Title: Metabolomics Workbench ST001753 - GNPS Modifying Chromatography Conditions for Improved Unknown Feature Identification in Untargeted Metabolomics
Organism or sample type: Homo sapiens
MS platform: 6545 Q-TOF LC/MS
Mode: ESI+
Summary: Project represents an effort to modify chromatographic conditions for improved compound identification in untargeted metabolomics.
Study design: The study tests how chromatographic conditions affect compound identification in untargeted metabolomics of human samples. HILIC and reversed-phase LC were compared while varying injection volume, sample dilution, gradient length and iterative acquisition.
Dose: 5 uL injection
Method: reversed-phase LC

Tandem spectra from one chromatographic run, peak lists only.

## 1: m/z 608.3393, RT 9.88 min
57.0324 (65%) | 64.9784 (62%) | 184.0707 (59%) | 191.1039 (52%) | 312.1570 (75%) | 403.9405 (100%) | 414.2879 (36%) | 426.1638 (45%) | 469.1745 (38%) | 470.2268 (57%) | 518.3265 (55%) | 541.1948 (84%) | 559.1040 (54%) | 590.3235 (43%)

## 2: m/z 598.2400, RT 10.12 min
104.1033 (16%) | 112.0742 (12%) | 213.0713 (16%) | 241.9883 (19%) | 299.1386 (35%) | 312.1001 (15%) | 327.1310 (17%) | 470.1870 (20%) | 497.2132 (13%) | 501.7506 (13%) | 514.0296 (16%) | 552.1781 (15%) | 581.2249 (35%) | 598.2396 (100%)

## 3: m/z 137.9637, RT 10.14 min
55.0534 (31%) | 77.9428 (7%) | 81.9369 (100%) | 106.0747 (28%)

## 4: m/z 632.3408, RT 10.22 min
127.0861 (27%) | 272.1544 (22%) | 277.0099 (24%) | 280.1659 (27%) | 353.1972 (21%) | 361.2738 (22%) | 403.2702 (19%) | 456.3061 (19%) | 457.3010 (37%) | 463.2055 (26%) | 503.8939 (19%) | 532.2432 (18%) | 546.9716 (26%) | 632.3351 (100%)

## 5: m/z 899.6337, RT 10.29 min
72.0823 (100%) | 299.0152 (24%) | 500.9788 (44%) | 632.6973 (39%) | 688.9998 (41%) | 821.5861 (32%) | 829.4375 (28%) | 834.7086 (41%) | 835.6529 (40%) | 837.8708 (29%) | 847.7844 (34%) | 851.1756 (38%) | 875.7134 (97%) | 881.0086 (43%)

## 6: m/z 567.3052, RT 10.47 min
46.0663 (7%) | 123.0836 (11%) | 161.1277 (4%) | 191.1794 (6%) | 265.2570 (6%) | 289.1544 (64%) | 299.1379 (7%) | 301.1413 (100%) | 301.1847 (13%) | 302.1404 (17%) | 330.8349 (4%) | 353.7908 (5%) | 391.2778 (8%) | 499.1400 (6%)

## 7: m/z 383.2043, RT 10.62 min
68.0575 (24%) | 83.0778 (18%) | 89.0596 (22%) | 110.1018 (25%) | 113.0569 (28%) | 121.0609 (27%) | 175.1107 (26%) | 181.0559 (17%) | 189.1262 (25%) | 242.7969 (17%) | 252.9109 (22%) | 301.2512 (26%) | 365.2062 (26%) | 383.2099 (100%)

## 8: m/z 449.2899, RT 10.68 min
93.0707 (62%) | 109.1010 (74%) | 123.1166 (81%) | 159.0271 (90%) | 255.2059 (82%) | 257.1561 (90%) | 313.1760 (86%) | 347.2190 (61%) | 371.7831 (59%) | 413.3024 (71%) | 430.8230 (63%) | 431.2485 (59%) | 431.2855 (100%) | 431.3195 (74%)

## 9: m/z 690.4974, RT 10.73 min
155.1048 (77%) | 195.1344 (90%) | 215.1995 (49%) | 310.1644 (61%) | 362.1922 (47%) | 511.4241 (100%) | 518.1473 (74%) | 522.0412 (44%) | 569.2348 (43%) | 577.1311 (90%) | 622.7543 (71%) | 629.2133 (57%) | 659.0673 (53%) | 690.4935 (48%)

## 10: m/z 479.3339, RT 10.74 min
41.0387 (12%) | 60.0794 (11%) | 83.0486 (14%) | 104.1057 (13%) | 109.1010 (14%) | 123.1160 (11%) | 211.0948 (14%) | 231.1328 (15%) | 263.9324 (10%) | 308.2915 (10%) | 311.1477 (12%) | 339.2591 (11%) | 461.3277 (14%) | 479.3377 (100%)

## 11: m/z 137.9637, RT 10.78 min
81.0695 (54%) | 96.0907 (7%) | 96.8954 (54%) | 96.9358 (100%) | 96.9621 (8%) | 109.0088 (82%) | 109.0650 (50%) | 109.0876 (8%) | 110.0654 (52%) | 110.0955 (52%) | 110.1482 (2%) | 111.0014 (53%)

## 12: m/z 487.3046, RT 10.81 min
62.9818 (5%) | 199.1689 (4%) | 309.2061 (4%) | 337.2118 (5%) | 411.1928 (8%) | 413.8027 (6%) | 425.2959 (9%) | 428.1966 (7%) | 429.2116 (8%) | 443.3123 (23%) | 444.3144 (5%) | 451.3206 (4%) | 469.3179 (5%) | 487.3019 (100%)

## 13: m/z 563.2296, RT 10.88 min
277.0149 (17%) | 278.9971 (32%) | 279.9995 (11%) | 307.0268 (100%) | 353.0332 (38%) | 354.0345 (13%) | 387.1830 (15%) | 399.0916 (12%) | 461.1994 (37%) | 462.2048 (11%) | 505.2318 (37%) | 507.2075 (34%) | 517.2198 (20%) | 563.2291 (76%)

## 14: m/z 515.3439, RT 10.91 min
83.0847 (3%) | 86.0953 (17%) | 123.1162 (3%) | 146.9813 (45%) | 151.1123 (5%) | 180.0273 (4%) | 184.0716 (3%) | 234.8410 (4%) | 270.2375 (4%) | 311.2555 (18%) | 333.2316 (8%) | 455.2099 (3%) | 456.2210 (5%) | 457.2296 (100%)

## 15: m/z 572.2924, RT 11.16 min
86.0970 (4%) | 104.1070 (45%) | 123.1138 (3%) | 141.1269 (3%) | 264.9759 (6%) | 423.1864 (10%) | 445.2295 (29%) | 446.2390 (3%) | 504.3056 (100%) | 505.3091 (13%) | 527.2054 (2%)

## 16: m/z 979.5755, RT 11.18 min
104.1062 (50%) | 184.0717 (10%) | 542.3189 (100%) | 542.4440 (15%) | 543.3212 (76%) | 544.3306 (33%) | 566.3143 (31%) | 567.3282 (24%) | 598.2570 (9%) | 619.2394 (9%) | 830.9286 (13%) | 831.4479 (8%) | 853.9354 (8%) | 956.9485 (10%)

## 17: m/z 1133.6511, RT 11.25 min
104.1069 (100%) | 245.1463 (39%) | 496.3382 (28%) | 497.3439 (21%) | 518.3142 (77%) | 519.3177 (33%) | 521.3234 (23%) | 542.3167 (33%) | 566.3170 (26%) | 1041.5876 (30%) | 1074.5950 (21%) | 1100.0787 (26%) | 1110.0084 (34%) | 1133.6346 (58%)

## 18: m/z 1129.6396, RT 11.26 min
104.1064 (100%) | 106.1106 (17%) | 515.0898 (17%) | 518.3163 (75%) | 519.3221 (45%) | 542.3229 (23%) | 543.3198 (24%) | 566.3096 (28%) | 1013.6716 (27%) | 1037.6477 (37%) | 1061.6409 (47%) | 1106.2062 (25%) | 1112.6370 (23%) | 1129.6372 (82%)

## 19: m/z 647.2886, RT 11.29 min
81.0287 (18%) | 104.1046 (25%) | 184.0751 (35%) | 287.1282 (19%) | 307.0272 (22%) | 353.0363 (17%) | 387.1821 (20%) | 437.1992 (27%) | 518.3237 (18%) | 559.2354 (19%) | 601.2509 (17%) | 602.2715 (24%) | 615.2626 (100%) | 616.2599 (47%)

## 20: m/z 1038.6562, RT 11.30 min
104.1062 (39%) | 437.2052 (15%) | 496.3407 (18%) | 518.3084 (30%) | 520.3362 (27%) | 542.3145 (29%) | 548.2727 (17%) | 623.1881 (16%) | 701.2883 (17%) | 786.4714 (20%) | 881.4673 (17%) | 970.1639 (16%) | 1016.3494 (20%) | 1038.6588 (100%)

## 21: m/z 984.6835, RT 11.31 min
454.3054 (9%) | 505.3621 (8%) | 518.3204 (100%) | 519.3259 (18%) | 592.3263 (22%) | 680.2868 (13%) | 780.1370 (13%) | 841.4141 (10%) | 847.5258 (15%) | 848.4887 (14%) | 905.4247 (11%) | 907.6107 (13%) | 920.5212 (17%) | 962.0382 (8%)

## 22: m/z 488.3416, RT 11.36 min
80.0236 (31%) | 109.0980 (16%) | 233.1525 (7%) | 317.1784 (6%) | 342.2910 (14%) | 373.2664 (39%) | 476.9636 (2%) | 488.3488 (100%)

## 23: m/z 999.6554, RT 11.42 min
104.1053 (6%) | 184.0730 (5%) | 459.2440 (8%) | 478.3247 (4%) | 496.3289 (5%) | 498.3391 (5%) | 518.3204 (100%) | 519.3229 (60%) | 520.3224 (25%) | 521.3354 (8%) | 544.3329 (5%) | 765.9761 (5%) | 940.5769 (9%) | 999.6580 (78%)

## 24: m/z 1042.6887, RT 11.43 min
104.1088 (29%) | 174.1262 (21%) | 490.3218 (12%) | 496.3354 (12%) | 502.2977 (12%) | 518.3228 (82%) | 519.3248 (23%) | 544.3314 (13%) | 584.2924 (23%) | 594.3289 (14%) | 965.3263 (15%) | 1008.3761 (14%) | 1022.5922 (11%) | 1042.6837 (100%)

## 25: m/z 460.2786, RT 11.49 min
107.0849 (25%) | 123.1133 (16%) | 176.9913 (33%) | 183.0964 (10%) | 186.1371 (13%) | 245.1502 (54%) | 248.1831 (11%) | 256.2584 (12%) | 269.2260 (10%) | 302.2154 (14%) | 344.2669 (10%) | 417.2393 (100%) | 418.2427 (20%) | 460.2766 (13%)

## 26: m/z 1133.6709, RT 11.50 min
104.1065 (22%) | 485.2607 (4%) | 544.3372 (32%) | 545.3411 (4%) | 546.3205 (3%) | 612.3210 (5%) | 625.4586 (3%) | 984.5703 (10%) | 1041.8090 (2%) | 1065.6797 (35%) | 1066.6859 (6%) | 1087.6511 (4%) | 1088.6665 (3%) | 1133.6694 (100%)

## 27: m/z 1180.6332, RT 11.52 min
104.1065 (23%) | 544.3347 (100%) | 545.3284 (4%) | 545.4336 (5%) | 546.1404 (4%) | 546.3224 (11%) | 706.3762 (4%) | 797.5812 (4%) | 864.3972 (5%) | 1001.9491 (4%) | 1071.9185 (5%) | 1157.4448 (8%) | 1158.6033 (7%) | 1180.6343 (8%)

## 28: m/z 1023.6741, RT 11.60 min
104.1075 (16%) | 269.1530 (5%) | 493.3137 (5%) | 518.3031 (4%) | 532.3381 (100%) | 533.3396 (46%) | 544.3366 (11%) | 570.3375 (6%) | 572.3167 (8%) | 625.2947 (5%) | 631.3628 (5%) | 809.9413 (6%) | 855.5432 (5%) | 956.5868 (6%)

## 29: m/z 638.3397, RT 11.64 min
100.1134 (5%) | 104.1068 (38%) | 105.1069 (5%) | 354.2295 (3%) | 387.3248 (5%) | 423.2711 (4%) | 433.3296 (7%) | 447.3383 (4%) | 489.2311 (9%) | 511.2776 (22%) | 570.3521 (100%) | 571.3555 (19%) | 582.2381 (4%) | 606.2820 (4%)

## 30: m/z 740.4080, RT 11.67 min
86.0970 (8%) | 151.1440 (6%) | 235.0248 (4%) | 489.3444 (6%) | 546.3453 (5%) | 547.3522 (3%) | 557.3090 (7%) | 557.3415 (4%) | 581.2804 (6%) | 583.3261 (5%) | 613.3500 (12%) | 672.4178 (100%) | 673.4165 (10%) | 740.4078 (16%)

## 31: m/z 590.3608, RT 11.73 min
146.9802 (23%) | 148.1111 (12%) | 249.0549 (11%) | 293.2019 (12%) | 305.2048 (9%) | 339.2517 (16%) | 402.3370 (9%) | 531.2589 (11%) | 536.4177 (9%) | 555.4410 (11%) | 558.0840 (10%) | 558.3813 (100%) | 559.3805 (9%) | 572.4281 (9%)

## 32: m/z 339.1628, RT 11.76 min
92.0576 (29%) | 138.9850 (29%) | 142.9384 (53%) | 151.0699 (47%) | 158.9724 (100%) | 167.0406 (54%) | 172.9965 (71%) | 186.9731 (70%) | 187.0068 (89%) | 211.0763 (34%) | 213.0227 (95%) | 217.9397 (30%) | 221.1881 (43%) | 227.0492 (82%)

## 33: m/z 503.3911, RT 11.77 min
81.0684 (100%) | 86.0938 (54%) | 107.0835 (99%) | 147.0735 (60%) | 147.1161 (87%) | 159.0880 (66%) | 201.1226 (72%) | 220.1442 (63%) | 271.2789 (69%) | 317.2830 (97%) | 445.2573 (58%) | 457.2773 (76%) | 467.3867 (91%) | 485.4111 (66%)

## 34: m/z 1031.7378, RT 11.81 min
104.1069 (38%) | 487.2755 (10%) | 508.3809 (14%) | 524.3699 (37%) | 546.3522 (100%) | 547.3522 (26%) | 548.8016 (15%) | 563.3270 (16%) | 919.5019 (14%) | 927.5903 (8%) | 1000.6002 (11%) | 1000.6755 (12%) | 1022.9544 (10%) | 1031.7378 (75%)

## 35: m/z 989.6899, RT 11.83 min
104.1049 (19%) | 105.1078 (29%) | 510.3232 (19%) | 524.3647 (78%) | 542.3185 (16%) | 544.3359 (19%) | 546.3490 (100%) | 547.3533 (38%) | 548.3474 (21%) | 549.2119 (24%) | 583.2668 (24%) | 785.5726 (15%) | 802.4578 (23%) | 925.3865 (25%)

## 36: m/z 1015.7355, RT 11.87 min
104.1067 (11%) | 487.2743 (3%) | 488.2753 (5%) | 524.3709 (3%) | 543.3671 (3%) | 546.3530 (99%) | 547.3542 (100%) | 548.3592 (5%) | 572.3555 (3%) | 725.5602 (3%) | 851.7032 (3%) | 969.4570 (3%) | 970.3898 (3%) | 997.6619 (2%)

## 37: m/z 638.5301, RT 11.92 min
46.0656 (100%) | 72.0798 (3%) | 100.1117 (3%) | 125.1337 (2%) | 195.1328 (2%) | 250.1825 (3%) | 277.2194 (3%) | 279.2334 (8%) | 280.2298 (3%) | 361.2318 (2%) | 535.4170 (3%) | 539.4449 (2%) | 557.4547 (6%) | 575.4613 (8%)

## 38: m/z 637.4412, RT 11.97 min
46.0658 (2%) | 185.0780 (1%) | 252.1429 (1%) | 265.9816 (1%) | 295.2232 (1%) | 357.1975 (2%) | 359.2162 (15%) | 361.2260 (1%) | 559.1066 (1%) | 581.2444 (3%) | 583.4628 (1%) | 591.3566 (1%) | 593.4734 (1%) | 637.4417 (100%)

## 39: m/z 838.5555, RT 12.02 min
124.9982 (4%) | 184.0717 (35%) | 241.1919 (5%) | 543.4350 (4%) | 655.4645 (5%) | 689.4095 (4%) | 720.4988 (4%) | 779.4728 (14%) | 780.4708 (4%) | 802.5351 (59%) | 820.4633 (5%) | 820.5507 (30%) | 821.5402 (7%) | 838.5514 (100%)

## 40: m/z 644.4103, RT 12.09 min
46.0651 (5%) | 81.0284 (3%) | 103.0734 (5%) | 180.1482 (4%) | 184.0672 (5%) | 253.0481 (4%) | 295.1052 (5%) | 462.2003 (8%) | 494.2277 (18%) | 581.2370 (44%) | 608.4531 (4%) | 613.2646 (5%) | 613.4365 (3%) | 644.4065 (100%)

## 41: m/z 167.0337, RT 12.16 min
65.0430 (22%) | 93.0380 (18%) | 121.0332 (45%) | 149.0287 (100%)

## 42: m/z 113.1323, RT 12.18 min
41.0397 (34%) | 43.0565 (72%) | 55.9357 (10%) | 56.9443 (11%) | 57.0367 (12%) | 57.9366 (92%) | 70.0564 (2%) | 70.9441 (3%) | 71.0525 (6%) | 71.0883 (38%) | 71.9314 (100%) | 72.9387 (84%) | 73.0858 (38%) | 84.9485 (17%)

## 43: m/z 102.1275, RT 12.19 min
41.0400 (4%) | 44.0514 (13%) | 46.0310 (3%) | 46.0677 (24%) | 51.9414 (3%) | 57.9368 (2%) | 58.0672 (100%) | 69.9437 (4%) | 72.0827 (14%) | 73.9329 (11%) | 73.9545 (3%) | 74.0989 (68%) | 83.9316 (3%) | 102.1291 (57%)

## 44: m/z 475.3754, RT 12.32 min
46.0652 (16%) | 135.0013 (15%) | 167.0695 (32%) | 177.1593 (15%) | 179.0679 (12%) | 190.1673 (17%) | 291.1143 (37%) | 347.1763 (86%) | 403.2389 (68%) | 431.3484 (53%) | 457.3568 (14%) | 459.3011 (41%) | 460.2628 (12%) | 475.3760 (100%)

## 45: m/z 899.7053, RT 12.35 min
299.1418 (4%) | 305.0848 (3%) | 569.4127 (4%) | 583.2529 (9%) | 584.2603 (22%) | 585.2676 (3%) | 613.2601 (3%) | 615.3746 (3%) | 617.4689 (2%) | 682.6751 (2%) | 748.3267 (3%) | 757.7028 (2%) | 867.3629 (5%) | 899.7078 (100%)

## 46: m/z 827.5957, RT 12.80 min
60.0796 (5%) | 184.0731 (67%) | 185.0772 (16%) | 186.0764 (7%) | 226.9512 (4%) | 362.9239 (3%) | 558.3159 (3%) | 644.4753 (3%) | 714.6916 (4%) | 808.5054 (3%) | 809.4144 (4%) | 809.5860 (100%) | 810.5908 (17%) | 827.5966 (30%)

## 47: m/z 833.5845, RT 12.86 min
184.0727 (32%) | 185.0777 (2%) | 274.0287 (2%) | 464.2296 (2%) | 574.2635 (2%) | 575.5009 (3%) | 650.5205 (6%) | 683.2682 (4%) | 697.5265 (2%) | 773.5082 (4%) | 774.5115 (21%) | 816.5943 (5%) | 820.5424 (2%) | 833.5823 (100%)

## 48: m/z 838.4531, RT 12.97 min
184.0705 (12%) | 437.3354 (6%) | 534.7869 (6%) | 566.2617 (6%) | 582.2385 (4%) | 697.5254 (5%) | 698.5259 (8%) | 767.4426 (4%) | 770.5280 (5%) | 792.4473 (100%) | 793.4486 (27%) | 813.4431 (4%) | 820.5859 (7%) | 838.4507 (19%)

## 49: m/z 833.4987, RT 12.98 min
86.0967 (3%) | 184.0756 (4%) | 638.4502 (9%) | 697.4150 (2%) | 697.5245 (100%) | 698.5264 (17%) | 765.5060 (3%) | 774.5132 (11%) | 775.5178 (3%) | 816.5935 (2%)

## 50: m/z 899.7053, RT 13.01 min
121.1005 (2%) | 435.1793 (2%) | 453.3349 (11%) | 621.4811 (2%) | 714.5640 (3%) | 718.7297 (2%) | 755.4716 (3%) | 772.4785 (3%) | 782.5245 (2%) | 792.4357 (2%) | 832.5836 (8%) | 860.4258 (2%) | 867.9841 (3%) | 899.7072 (100%)

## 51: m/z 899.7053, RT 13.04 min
81.0689 (13%) | 111.1172 (10%) | 135.1136 (9%) | 615.2453 (10%) | 661.1334 (9%) | 686.4617 (10%) | 701.5551 (10%) | 723.5377 (25%) | 724.5375 (20%) | 815.0940 (9%) | 831.5725 (14%) | 832.5799 (16%) | 895.4543 (9%) | 899.7020 (100%)

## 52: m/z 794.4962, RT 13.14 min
86.0975 (4%) | 109.0974 (3%) | 184.0769 (4%) | 226.9517 (3%) | 521.4476 (3%) | 523.2634 (3%) | 543.4308 (5%) | 612.4639 (2%) | 667.4275 (10%) | 723.5323 (2%) | 724.5477 (2%) | 726.5028 (100%) | 727.5045 (21%) | 735.4587 (5%)

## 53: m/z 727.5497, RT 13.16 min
86.0963 (3%) | 184.0731 (100%) | 185.0763 (2%) | 668.4375 (2%)

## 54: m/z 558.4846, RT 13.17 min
107.0834 (27%) | 109.0993 (80%) | 158.9623 (87%) | 177.1107 (42%) | 218.9138 (45%) | 254.2411 (40%) | 262.9264 (63%) | 301.2414 (27%) | 318.2970 (28%) | 354.9750 (41%) | 393.1053 (54%) | 526.2739 (84%) | 540.4993 (40%) | 558.4803 (100%)

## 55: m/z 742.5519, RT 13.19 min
81.0686 (3%) | 86.0947 (5%) | 124.9945 (2%) | 146.9790 (3%) | 184.0723 (39%) | 185.0749 (2%) | 243.1466 (3%) | 559.4869 (4%) | 683.4798 (21%) | 684.4903 (2%) | 690.4932 (2%) | 693.1227 (2%) | 711.5419 (6%) | 742.5500 (100%)

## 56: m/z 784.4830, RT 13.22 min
121.0505 (5%) | 128.1414 (4%) | 184.0730 (43%) | 185.0733 (7%) | 260.0566 (5%) | 544.2306 (7%) | 599.4850 (5%) | 705.4559 (5%) | 711.5397 (4%) | 712.5403 (6%) | 741.5399 (7%) | 761.9872 (5%) | 764.5084 (4%) | 784.4803 (100%)

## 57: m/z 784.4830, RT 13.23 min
105.1076 (6%) | 184.0734 (78%) | 185.0728 (6%) | 186.0777 (7%) | 455.1723 (8%) | 487.2306 (6%) | 500.2419 (7%) | 506.3604 (6%) | 514.2654 (13%) | 544.2363 (12%) | 560.2527 (6%) | 739.4745 (7%) | 766.5874 (7%) | 784.4805 (100%)

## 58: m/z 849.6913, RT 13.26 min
40.9602 (2%) | 79.0525 (2%) | 305.9772 (2%) | 409.1721 (2%) | 712.5347 (3%) | 752.5142 (3%) | 753.5123 (6%) | 790.5065 (3%) | 802.5289 (3%) | 820.4933 (2%) | 832.5839 (2%) | 834.4382 (2%) | 847.9236 (2%) | 849.6890 (100%)

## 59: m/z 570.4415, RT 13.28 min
123.1168 (100%) | 127.1113 (68%) | 135.1134 (51%) | 157.0990 (79%) | 159.1157 (90%) | 222.1134 (60%) | 241.1913 (83%) | 253.1983 (51%) | 272.2685 (60%) | 336.2441 (52%) | 359.2863 (50%) | 478.3818 (98%) | 490.3726 (86%) | 570.4460 (64%)

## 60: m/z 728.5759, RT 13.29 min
184.0728 (100%) | 185.0760 (23%) | 450.3081 (2%) | 697.5420 (3%) | 728.5750 (46%)

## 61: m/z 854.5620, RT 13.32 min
86.0960 (5%) | 124.9991 (3%) | 184.0730 (89%) | 206.0572 (2%) | 438.3448 (29%) | 439.3484 (27%) | 500.3065 (2%) | 669.4332 (5%) | 709.4681 (2%) | 836.6058 (7%) | 854.5662 (100%)

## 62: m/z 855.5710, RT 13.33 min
86.0955 (3%) | 184.0728 (100%) | 185.0764 (11%) | 438.3458 (6%) | 439.3479 (24%) | 440.3527 (12%) | 441.2898 (3%) | 646.9185 (3%) | 670.4356 (4%) | 751.4679 (2%) | 810.4826 (3%) | 837.6200 (7%) | 855.5699 (95%)

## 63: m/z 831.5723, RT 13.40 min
86.0974 (2%) | 124.9981 (2%) | 184.0730 (92%) | 185.0770 (9%) | 725.5525 (5%) | 803.5360 (2%) | 831.5704 (100%)

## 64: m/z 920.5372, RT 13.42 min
323.0104 (6%) | 325.0024 (100%) | 524.3005 (6%) | 525.3155 (4%) | 577.2474 (7%) | 636.2184 (4%) | 726.5623 (6%) | 758.5208 (10%) | 852.5537 (10%) | 853.5410 (6%) | 858.9459 (13%) | 881.4053 (10%) | 902.4620 (4%) | 912.4980 (8%)

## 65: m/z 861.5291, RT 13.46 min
203.7896 (2%) | 601.5209 (4%) | 666.4797 (5%) | 725.5541 (100%) | 726.5565 (26%) | 726.9795 (3%) | 735.5062 (2%) | 793.5523 (3%) | 794.5277 (5%) | 815.4387 (3%) | 826.6840 (4%) | 828.5493 (3%) | 861.5411 (2%)

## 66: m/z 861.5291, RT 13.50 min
59.0493 (5%) | 159.1164 (4%) | 247.2372 (4%) | 479.3258 (3%) | 601.5174 (4%) | 666.4780 (8%) | 678.5560 (3%) | 700.5552 (4%) | 725.5543 (100%) | 726.5595 (21%) | 793.4975 (6%) | 793.5331 (9%) | 844.6176 (4%) | 861.5319 (4%)

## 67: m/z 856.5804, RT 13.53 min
86.0951 (5%) | 130.1455 (4%) | 146.9818 (5%) | 184.0724 (100%) | 524.3020 (4%) | 567.7881 (5%) | 709.9070 (10%) | 710.3757 (4%) | 710.4042 (5%) | 712.4798 (10%) | 745.4736 (7%) | 804.5436 (8%) | 805.5502 (4%) | 856.5804 (77%)

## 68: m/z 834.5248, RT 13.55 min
184.0734 (64%) | 185.0782 (4%) | 341.1178 (4%) | 565.3718 (5%) | 678.4718 (4%) | 688.4869 (6%) | 689.4979 (24%) | 690.5023 (4%) | 707.4551 (7%) | 766.5357 (100%) | 767.5424 (21%) | 804.5474 (5%) | 805.5552 (4%) | 834.5189 (30%)

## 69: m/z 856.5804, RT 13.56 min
184.0720 (80%) | 206.0583 (7%) | 514.4354 (10%) | 615.2625 (9%) | 641.3758 (7%) | 697.4068 (11%) | 709.9011 (9%) | 711.4824 (31%) | 751.4871 (8%) | 769.4606 (9%) | 804.5533 (17%) | 828.5374 (9%) | 838.6135 (8%) | 856.5807 (100%)

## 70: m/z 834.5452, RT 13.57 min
59.0735 (21%) | 86.0977 (11%) | 184.0731 (83%) | 222.0879 (5%) | 565.3745 (13%) | 583.4643 (5%) | 649.4638 (5%) | 678.4705 (8%) | 689.4971 (56%) | 690.4983 (6%) | 707.4592 (6%) | 718.5031 (6%) | 766.5336 (100%) | 767.5342 (19%)

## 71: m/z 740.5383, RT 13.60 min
86.0954 (33%) | 184.0735 (100%) | 185.0736 (8%) | 313.2735 (12%) | 543.4991 (8%) | 598.4843 (9%) | 599.5024 (60%) | 600.4937 (7%) | 631.5547 (7%) | 693.5085 (10%) | 725.5555 (25%) | 726.5601 (18%) | 728.5189 (38%) | 729.5226 (12%)

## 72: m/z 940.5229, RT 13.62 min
603.5185 (4%) | 752.5684 (5%) | 754.5468 (14%) | 769.4724 (5%) | 804.5483 (100%) | 805.5367 (4%) | 805.5635 (5%) | 818.5410 (4%) | 827.4898 (5%) | 828.5510 (15%) | 848.4996 (16%) | 854.5480 (7%) | 872.4865 (9%) | 905.7493 (7%)

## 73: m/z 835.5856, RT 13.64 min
184.0727 (100%) | 185.0766 (26%) | 478.3279 (53%) | 479.3263 (20%) | 498.2246 (14%) | 524.2792 (14%) | 550.3265 (52%) | 551.3292 (28%) | 575.4998 (11%) | 623.5060 (10%) | 624.4970 (17%) | 689.5011 (11%) | 690.5004 (80%) | 835.5821 (51%)

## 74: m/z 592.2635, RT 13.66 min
86.0964 (19%) | 247.9606 (23%) | 279.0013 (17%) | 307.0266 (84%) | 308.0266 (32%) | 323.0161 (14%) | 331.0277 (10%) | 354.0334 (36%) | 490.2355 (12%) | 493.2434 (10%) | 536.2387 (53%) | 546.2434 (13%) | 546.2637 (10%) | 592.2636 (100%)

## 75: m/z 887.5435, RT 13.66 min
247.9567 (78%) | 287.9877 (30%) | 316.2346 (29%) | 505.3539 (33%) | 623.4897 (40%) | 751.5597 (100%) | 752.5652 (59%) | 754.5166 (27%) | 756.5538 (35%) | 769.4643 (28%) | 770.4860 (31%) | 819.5552 (33%) | 828.5555 (69%) | 829.5531 (71%)

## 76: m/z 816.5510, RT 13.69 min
86.0968 (8%) | 146.9816 (6%) | 184.0719 (7%) | 621.4821 (6%) | 645.4865 (6%) | 745.4783 (12%) | 746.4780 (6%) | 757.4702 (3%) | 769.4755 (17%) | 770.4777 (3%) | 804.5493 (100%) | 805.5529 (38%) | 806.5601 (6%) | 816.5555 (12%)

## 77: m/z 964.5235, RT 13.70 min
341.9491 (17%) | 745.4793 (9%) | 799.6749 (12%) | 800.2936 (15%) | 804.5443 (18%) | 805.5301 (4%) | 805.5794 (10%) | 828.4243 (18%) | 828.5543 (100%) | 828.8329 (20%) | 829.5765 (4%) | 896.5396 (8%) | 918.4643 (9%) | 964.5099 (15%)

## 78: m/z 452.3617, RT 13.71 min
90.9745 (34%) | 130.1242 (23%) | 130.1443 (3%) | 216.8987 (11%) | 262.8510 (12%) | 270.0528 (8%) | 292.9989 (3%) | 329.2141 (13%) | 355.1593 (3%) | 361.7817 (9%) | 369.8107 (16%) | 369.8509 (3%) | 406.7859 (9%) | 452.3610 (100%)

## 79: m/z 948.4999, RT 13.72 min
325.0035 (100%) | 603.2089 (80%) | 804.5239 (28%) | 805.5500 (15%) | 806.4578 (24%) | 875.4031 (27%) | 915.5895 (5%) | 919.2986 (51%) | 948.5012 (81%)

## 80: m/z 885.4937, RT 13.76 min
86.0971 (28%) | 319.1726 (27%) | 489.2270 (16%) | 526.3368 (27%) | 527.3276 (16%) | 591.2579 (36%) | 592.2617 (20%) | 606.9934 (26%) | 625.4933 (25%) | 688.3392 (49%) | 783.5654 (26%) | 804.5548 (30%) | 851.6956 (13%) | 885.4995 (100%)

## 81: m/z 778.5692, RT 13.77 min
86.0959 (32%) | 146.9809 (23%) | 184.0706 (100%) | 303.1884 (13%) | 445.2632 (19%) | 479.3297 (17%) | 502.3150 (25%) | 504.3415 (20%) | 576.4910 (27%) | 595.5274 (26%) | 637.3962 (36%) | 650.4244 (62%) | 721.4781 (20%) | 721.5790 (21%)

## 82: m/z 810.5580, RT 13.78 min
57.0706 (5%) | 124.9984 (6%) | 184.0743 (100%) | 185.0783 (18%) | 186.0740 (14%) | 478.3260 (7%) | 496.2332 (4%) | 526.3236 (5%) | 550.3204 (11%) | 575.5019 (15%) | 599.4990 (9%) | 682.4020 (6%) | 728.3154 (5%) | 780.5501 (12%)

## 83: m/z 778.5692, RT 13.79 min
184.0676 (72%) | 319.1910 (30%) | 386.2745 (16%) | 478.3283 (100%) | 521.8020 (26%) | 575.4957 (56%) | 597.4810 (32%) | 637.5083 (18%) | 649.9241 (71%) | 650.4103 (60%) | 665.0543 (8%) | 719.4794 (16%) | 721.4834 (46%) | 773.5239 (16%)

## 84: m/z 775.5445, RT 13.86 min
107.0841 (30%) | 164.0047 (43%) | 199.1457 (32%) | 362.9239 (38%) | 385.2753 (100%) | 386.2734 (74%) | 390.2774 (31%) | 391.2720 (60%) | 488.2901 (39%) | 508.2783 (70%) | 634.5237 (83%) | 732.4275 (39%) | 743.5847 (25%) | 775.5417 (86%)

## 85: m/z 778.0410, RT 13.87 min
137.1336 (12%) | 184.0739 (20%) | 203.0499 (10%) | 203.1747 (10%) | 471.7845 (8%) | 478.3271 (33%) | 490.2894 (10%) | 491.2907 (30%) | 502.3307 (27%) | 649.4103 (10%) | 650.4123 (14%) | 718.4905 (11%) | 748.5085 (9%) | 778.0436 (100%)

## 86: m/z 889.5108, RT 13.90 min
282.0084 (14%) | 595.2518 (17%) | 620.2319 (11%) | 648.4930 (19%) | 692.5347 (11%) | 780.5502 (42%) | 781.5300 (18%) | 782.5686 (18%) | 811.4801 (17%) | 830.5571 (9%) | 831.5688 (12%) | 857.4798 (25%) | 873.5053 (20%) | 889.5092 (100%)

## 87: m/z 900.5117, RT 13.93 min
93.0716 (8%) | 137.1276 (8%) | 281.0103 (9%) | 317.2455 (9%) | 325.0014 (100%) | 479.3368 (8%) | 575.5009 (9%) | 592.2559 (7%) | 627.4723 (11%) | 806.5624 (14%) | 807.5609 (19%) | 831.5720 (9%) | 832.5752 (59%) | 900.5010 (54%)

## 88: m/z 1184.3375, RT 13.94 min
146.9806 (10%) | 557.7977 (11%) | 721.4669 (14%) | 768.5523 (6%) | 769.5460 (7%) | 771.4852 (6%) | 780.5461 (68%) | 781.5512 (15%) | 804.5312 (16%) | 805.5502 (6%) | 806.5663 (100%) | 808.5786 (10%) | 830.5582 (18%) | 1184.3239 (19%)

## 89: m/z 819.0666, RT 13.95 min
86.0956 (7%) | 146.9819 (12%) | 184.0734 (17%) | 327.2892 (5%) | 623.5019 (6%) | 635.4960 (7%) | 747.4918 (19%) | 759.4889 (11%) | 760.4931 (6%) | 771.4870 (13%) | 772.4946 (10%) | 806.5659 (100%) | 807.5699 (57%) | 808.5724 (7%)

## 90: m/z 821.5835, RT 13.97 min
86.0966 (2%) | 124.9983 (1%) | 184.0719 (64%) | 185.0761 (21%) | 576.2277 (1%) | 753.5878 (3%) | 780.5488 (3%) | 806.5676 (3%) | 821.5856 (100%)

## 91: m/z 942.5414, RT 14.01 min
123.1146 (5%) | 277.2719 (4%) | 601.7704 (2%) | 747.4956 (5%) | 748.6093 (2%) | 806.5660 (100%) | 807.1245 (2%) | 807.5657 (17%) | 874.5566 (11%) | 875.5491 (9%) | 910.7806 (6%) | 942.5472 (3%)
